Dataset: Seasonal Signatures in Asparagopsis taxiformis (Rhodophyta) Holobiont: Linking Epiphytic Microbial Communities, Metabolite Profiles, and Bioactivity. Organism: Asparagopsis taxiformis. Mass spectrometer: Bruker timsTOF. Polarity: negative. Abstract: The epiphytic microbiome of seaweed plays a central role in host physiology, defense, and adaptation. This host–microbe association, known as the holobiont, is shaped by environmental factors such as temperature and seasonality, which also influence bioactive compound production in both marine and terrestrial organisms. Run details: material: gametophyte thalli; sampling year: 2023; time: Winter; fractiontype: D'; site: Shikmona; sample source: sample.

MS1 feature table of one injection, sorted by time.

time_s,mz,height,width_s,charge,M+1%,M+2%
423,598.5601,2.1e3,8,-,-,-
423,738.5160,2.0e3,21,-,-,-
423,596.5629,1.9e3,6,-,-,-
423,640.5117,1.9e3,6,-,-,-
423,392.8467,1.5e3,8,-,-,-
423,480.6594,1.3e3,5,-,-,-
424,334.8968,4.4e3,102,-,-,-
424,720.4868,3.5e3,7,-,-,-
424,718.4873,3.1e3,6,-,-,-
424,454.8185,2.9e3,16,-,-,-
424,400.8686,2.8e3,103,-,-,-
424,716.4905,2.8e3,5,-,-,-
424,388.7496,2.1e3,10,-,-,-
424,390.7474,2.1e3,12,-,-,-
424,452.8212,1.8e3,7,-,-,-
424,584.6892,1.3e3,40,-,-,-
425,644.5059,1.6e3,5,-,-,-
427,806.4601,3.1e3,6,-,-,-
427,287.2233,2.8e3,44,-,-,-
427,594.5905,2.7e3,6,-,-,-
427,512.6670,2.6e3,5,-,-,-
427,592.5928,2.4e3,5,-,-,-
427,510.6690,2.1e3,5,-,-,-
427,514.6636,2.0e3,5,-,-,-
427,672.5177,1.9e3,7,-,-,-
427,670.5132,1.7e3,8,-,-,-
427,798.4062,1.7e3,6,-,-,-
427,800.4039,1.6e3,6,-,-,-
427,784.5290,1.5e3,5,-,-,-
427,310.8780,1.3e3,22,-,-,-
428,804.4623,3.8e3,5,-,-,-
428,782.5328,1.7e3,7,-,-,-
428,550.6621,1.6e3,6,-,-,-
428,648.5732,1.4e3,11,-,-,-
429,572.5430,5.9e3,8,-,-,-
429,284.8234,5.2e3,8,-,-,-
429,846.4134,5.1e3,7,-,-,-
429,122.9677,4.7e3,173,-,-,-
429,288.8192,4.7e3,8,-,-,-
429,852.4054,4.6e3,8,-,-,-
429,576.5389,4.4e3,7,-,-,-
429,760.4169,3.4e3,9,-,-,-
429,762.4176,2.9e3,10,-,-,-
429,826.4822,2.6e3,8,-,-,-
429,758.4167,2.5e3,13,-,-,-
429,828.4794,2.4e3,8,-,-,-
429,610.6755,2.3e3,10,-,-,-
429,348.7548,2.1e3,11,-,-,-
429,548.6636,1.7e3,7,-,-,-
431,682.5087,4.4e3,8,-,-,-
431,252.7519,2.6e3,29,-,-,-
431,854.3988,2.1e3,7,-,-,-
431,824.4840,1.9e3,7,-,-,-
431,414.6841,1.7e3,15,-,-,-
431,412.6873,1.7e3,12,-,-,-
433,352.8501,6.4e3,9,-,-,-
433,596.6069,6.2e3,9,-,-,-
433,510.6864,6.1e3,7,-,-,-
433,293.1786,5.9e3,9,-,-,-
433,456.6405,4.6e3,7,-,-,-
433,716.4608,4.5e3,10,-,-,-
433,430.7601,4.3e3,10,-,-,-
433,708.4697,4.3e3,10,-,-,-
433,668.4757,4.3e3,10,-,-,-
433,432.7581,4.0e3,11,-,-,-
433,350.8514,3.8e3,10,-,-,-
433,350.7520,3.7e3,11,-,-,-
433,454.6419,3.3e3,7,-,-,-
433,610.5859,3.1e3,12,-,-,-
433,352.7502,3.0e3,13,-,-,-
433,456.6758,3.0e3,9,-,-,-
433,166.9175,2.8e3,39,-,-,-
433,576.6569,2.6e3,17,-,-,-
433,432.7752,2.5e3,10,-,-,-
433,452.6797,2.5e3,7,-,-,-
433,428.7621,2.3e3,7,-,-,-
433,434.7737,2.2e3,10,-,-,-
433,598.6021,2.1e3,7,-,-,-
433,422.7197,1.3e3,7,-,-,-
433,292.8462,1.2e3,12,-,-,-
435,374.7526,6.0e3,7,-,-,-
435,372.7543,6.0e3,7,-,-,-
435,674.5941,5.2e3,15,-,-,-
435,662.4815,4.0e3,9,-,-,-
435,640.5281,4.0e3,14,-,-,-
435,688.6546,3.8e3,10,-,-,-
435,668.6005,3.8e3,16,-,-,-
435,534.6052,3.5e3,5,-,-,-
435,770.4376,3.3e3,11,-,-,-
435,638.5299,3.2e3,17,-,-,-
435,686.6563,3.0e3,8,-,-,-
435,608.5886,3.0e3,13,-,-,-
435,772.4360,2.8e3,11,-,-,-
435,642.5266,2.7e3,21,-,-,-
435,424.7180,2.5e3,8,-,-,-
435,740.4642,2.3e3,15,-,-,-
435,738.4653,2.2e3,15,-,-,-
435,612.5850,2.0e3,10,-,-,-
435,768.4414,2.0e3,9,-,-,-
435,576.6157,2.0e3,25,-,-,-
